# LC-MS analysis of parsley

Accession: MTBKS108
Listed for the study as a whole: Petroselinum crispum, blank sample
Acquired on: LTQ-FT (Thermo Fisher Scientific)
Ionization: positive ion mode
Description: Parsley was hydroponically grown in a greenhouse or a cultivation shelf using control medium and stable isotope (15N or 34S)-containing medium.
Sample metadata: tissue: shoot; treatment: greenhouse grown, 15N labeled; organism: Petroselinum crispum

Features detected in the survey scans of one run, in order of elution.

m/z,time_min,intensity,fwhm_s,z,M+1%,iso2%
401.2134,52.31,2.2e4,14,-,-,-
637.4219,52.40,3.7e4,27,-,-,-
449.2388,52.48,5.2e4,27,-,-,-
837.2795,52.48,3.5e4,22,-,-,-
821.2282,52.54,6.1e4,22,-,-,-
437.1214,52.54,3.5e4,17,-,-,-
577.1560,52.54,2.2e4,19,-,-,-
531.2515,52.61,1.3e5,19,-,-,-
665.1725,52.61,9.4e4,19,-,-,-
1077.2513,52.61,6.6e4,33,1,48,-
559.1448,52.61,5.6e4,35,1,31,-
902.2725,52.61,5.5e4,29,1,51,-
446.1662,52.61,3.9e4,21,-,-,-
371.2503,52.61,3.2e4,15,-,-,-
1226.3150,52.61,2.7e4,43,-,-,-
600.1704,52.61,2.3e4,19,-,-,-
793.2193,52.79,1.2e5,21,-,-,-
680.4420,52.79,1.1e5,30,1,33,-
485.2391,52.79,3.2e4,26,-,-,-
1112.0610,52.89,1.2e5,37,2,84,-
1111.8115,52.89,9.4e4,35,2,135,-
641.1487,52.89,8.5e4,22,-,-,-
889.8501,52.89,4.4e4,32,-,-,-
360.1498,52.89,2.7e4,153,-,-,-
781.2180,52.97,9.7e4,28,1,33,-
723.1784,52.97,7.0e4,40,1,40,-
1111.5663,52.97,4.8e4,35,-,-,-
621.1449,52.97,4.0e4,20,-,-,-
890.2515,52.97,3.0e4,32,-,-,-
889.6517,52.97,2.7e4,31,-,-,-
849.2448,53.05,1.7e5,39,1,35,-
637.1791,53.05,1.5e5,32,1,35,-
393.2647,53.05,4.9e4,15,-,-,-
503.2494,53.05,3.4e4,18,-,-,-
783.2325,53.15,5.7e4,20,-,-,-
890.0490,53.15,3.1e4,40,-,-,-
724.4687,53.22,7.7e4,30,1,36,-
371.2508,53.22,4.2e4,25,2,44,-
391.1022,53.22,1.5e4,13,-,-,-
469.2441,53.22,1.3e4,24,-,-,-
444.1496,53.27,1.2e5,25,1,18,-
605.1137,53.27,6.2e4,30,-,-,-
427.1234,53.27,3.3e4,25,-,-,-
449.2375,53.27,2.5e4,19,-,-,-
287.1851,53.27,1.9e4,19,-,-,-
451.2900,53.31,6.2e4,24,-,-,-
468.3164,53.31,4.7e4,24,-,-,-
609.3494,53.31,2.4e4,35,-,-,-
490.1951,53.31,2.4e4,19,-,-,-
655.3519,53.37,2.4e4,40,-,-,-
416.1906,53.37,1.9e4,20,-,-,-
851.2502,53.46,4.3e4,45,1,52,-
681.2710,53.46,2.5e4,27,-,-,-
857.2068,53.46,1.3e4,17,-,-,-
768.4960,53.56,5.9e4,26,1,31,-
393.2649,53.56,5.7e4,30,2,35,-
224.1855,53.56,5.5e4,30,-,-,-
207.1590,53.56,3.0e4,30,-,-,-
693.1663,53.56,2.4e4,25,-,-,-
1029.2832,53.56,1.6e4,21,-,-,-
790.4262,53.64,2.2e4,19,-,-,-
988.2727,53.73,2.5e4,27,-,-,-
313.1773,53.73,1.9e4,17,-,-,-
442.2643,53.81,1.3e5,17,-,-,-
496.1813,53.81,4.6e4,22,-,-,-
807.1965,53.81,3.3e4,17,-,-,-
479.1546,53.87,9.3e4,22,-,-,-
415.2767,53.87,6.2e4,27,2,38,-
473.1436,53.87,4.4e4,32,-,-,-
812.5217,53.87,3.8e4,27,-,-,-
999.3137,53.87,1.9e4,33,-,-,-
831.2382,53.87,1.9e4,57,-,-,-
783.2460,53.87,1.4e4,27,-,-,-
556.2030,53.93,3.4e4,17,-,-,-
471.1851,53.93,3.1e4,17,-,-,-
642.2387,53.93,2.6e4,22,-,-,-
805.2186,54.00,7.2e4,23,1,40,-
865.3479,54.00,6.5e4,23,1,49,-
771.2107,54.00,2.6e4,36,-,-,-
490.1703,54.00,2.5e4,31,-,-,-
998.4387,54.00,2.1e4,33,-,-,-
559.1451,54.00,1.8e4,63,-,-,-
623.2653,54.09,5.9e4,23,1,40,-
879.2897,54.09,4.7e4,19,-,-,-
592.1652,54.09,3.3e4,24,-,-,-
815.2386,54.09,3.0e4,24,1,39,-
575.1390,54.09,2.9e4,24,-,-,-
411.0924,54.09,2.5e4,35,-,-,-
605.1119,54.09,2.2e4,36,-,-,-
672.1918,54.17,1.2e5,20,-,-,-
797.1922,54.17,9.8e4,28,1,39,-
437.2901,54.17,5.7e4,25,2,38,-
741.3518,54.17,2.4e4,30,-,-,-
856.5503,54.17,2.1e4,25,-,-,-
224.1283,54.17,1.3e4,29,-,-,-
418.2070,54.24,5.2e4,25,-,-,-
341.1384,54.24,2.8e4,20,-,-,-
740.2183,54.24,1.4e4,24,-,-,-
598.2707,54.33,1.1e5,20,1,23,-
595.1433,54.33,6.4e4,16,-,-,-
707.1832,54.33,4.4e4,20,-,-,-
763.2061,54.33,3.5e4,20,-,-,-
666.4095,54.33,2.9e4,20,-,-,-
425.0909,54.33,1.6e4,25,-,-,-
520.2771,54.33,1.4e4,53,-,-,-
387.2020,54.33,1.3e4,16,-,-,-
875.2579,54.42,2.6e4,35,-,-,-
801.2218,54.51,7.5e4,34,1,45,-
459.3036,54.51,5.8e4,26,2,59,-
953.3429,54.51,3.1e4,37,1,52,-
813.2188,54.51,1.2e4,26,-,-,-
665.1708,54.58,5.6e4,20,-,-,-
710.4361,54.58,3.5e4,18,-,-,-
550.3228,54.67,7.2e4,18,-,-,-
454.2653,54.67,2.5e4,16,-,-,-
806.2076,54.67,1.2e4,37,-,-,-
526.2286,54.74,1.2e5,16,-,-,-
509.2019,54.74,9.2e4,25,1,31,-
951.3491,54.74,7.1e4,36,1,49,-
481.3162,54.74,4.0e4,41,2,61,-
309.1329,54.74,2.4e4,20,-,-,-
416.1910,54.74,2.2e4,58,-,-,-
663.1112,54.80,3.0e4,15,-,-,-
476.1776,54.80,1.6e4,30,-,-,-
635.1613,54.80,1.3e4,27,-,-,-
685.1763,54.85,1.2e5,19,1,27,-
537.2908,54.85,1.1e5,19,1,25,-
554.3168,54.85,8.5e4,19,1,30,-
324.2073,54.85,2.7e4,487,-,-,-
519.2796,54.85,2.4e4,19,-,-,-
754.4626,54.92,3.7e4,19,-,-,-
579.2077,54.92,3.2e4,23,-,-,-
503.3306,54.92,2.4e4,23,2,76,-
511.0995,54.92,1.8e4,28,-,-,-
1083.4284,54.99,1.7e5,35,1,56,21
473.1438,54.99,6.0e4,23,1,25,-
837.2424,54.99,5.2e4,19,1,46,-
623.2650,55.05,1.0e5,21,1,36,7
375.1329,55.05,2.6e4,29,-,-,-
565.1550,55.12,7.1e4,316,1,28,-
310.2222,55.12,4.1e4,26,-,-,-
654.2124,55.12,2.5e4,17,-,-,-
622.2629,55.12,1.9e4,26,-,-,-
877.2649,55.12,1.4e4,47,-,-,-
798.4888,55.21,3.3e4,22,-,-,-
408.2599,55.21,2.2e4,19,-,-,-
327.1071,55.21,2.0e4,19,-,-,-
877.2801,55.21,1.4e4,26,-,-,-
563.1396,55.28,9.7e4,23,1,27,-
605.3358,55.28,1.4e4,24,-,-,-
1005.2693,55.37,7.3e4,18,1,53,-
808.2376,55.37,4.0e4,19,-,-,-
740.2198,55.37,4.0e4,24,1,37,-
430.2726,55.44,3.5e4,18,-,-,-
842.5107,55.44,2.3e4,25,-,-,-
947.2301,55.44,2.0e4,18,-,-,-
224.1281,55.44,1.4e4,26,-,-,-
655.1673,55.52,2.0e5,17,1,37,-
951.3500,55.52,1.7e5,20,1,50,-
797.1928,55.52,3.9e4,20,-,-,-
747.2507,55.58,1.5e5,18,1,38,-
1233.3630,55.58,3.1e4,13,-,-,-
841.2172,55.58,3.0e4,20,1,48,-
639.1685,55.58,2.9e4,21,-,-,-
435.1288,55.58,2.4e4,24,-,-,-
515.2865,55.58,2.2e4,24,-,-,-
471.1500,55.65,1.7e5,24,1,25,-
847.2325,55.65,6.3e4,16,-,-,-
452.2864,55.65,4.2e4,21,2,58,-
1250.3964,55.65,3.5e4,13,1,69,-
1011.2771,55.70,7.7e4,19,1,50,-
354.2490,55.70,4.8e4,19,-,-,-
649.9991,55.70,3.3e4,45,-,-,-
409.2629,55.70,1.7e4,41,-,-,-
436.1234,55.74,3.6e4,25,-,-,-
586.1048,55.74,3.5e4,21,-,-,-
707.2063,55.74,3.2e4,25,1,49,-
612.0529,55.74,2.0e4,21,1,38,-
953.2374,55.78,1.2e5,21,1,42,-
789.1875,55.78,1.2e5,21,1,43,-
377.0865,55.78,2.1e4,18,-,-,-
578.6229,55.78,1.7e4,15,-,-,-
597.1010,55.84,9.6e4,32,1,31,21
581.1276,55.84,5.2e4,29,1,40,-
654.0923,55.84,4.8e4,24,-,-,-
474.3016,55.84,4.1e4,29,2,57,-
1209.2823,55.84,3.7e4,28,-,-,-
319.5630,55.84,2.0e4,28,-,-,-
576.0929,55.84,1.7e4,28,-,-,-
474.2987,55.89,5.1e4,19,2,46,-
1048.3069,55.94,9.3e4,20,1,52,-
489.1016,55.94,2.1e4,17,-,-,-
821.2479,55.99,7.1e4,17,-,-,-
309.0968,55.99,5.4e4,13,-,-,-
566.1578,55.99,1.8e4,23,-,-,-
418.2071,56.05,7.8e4,20,1,19,-
496.3126,56.05,5.5e4,20,2,50,-
194.1174,56.05,5.4e4,29,-,-,-
787.2065,56.05,4.4e4,17,-,-,-
491.2333,56.05,1.6e4,26,-,-,-
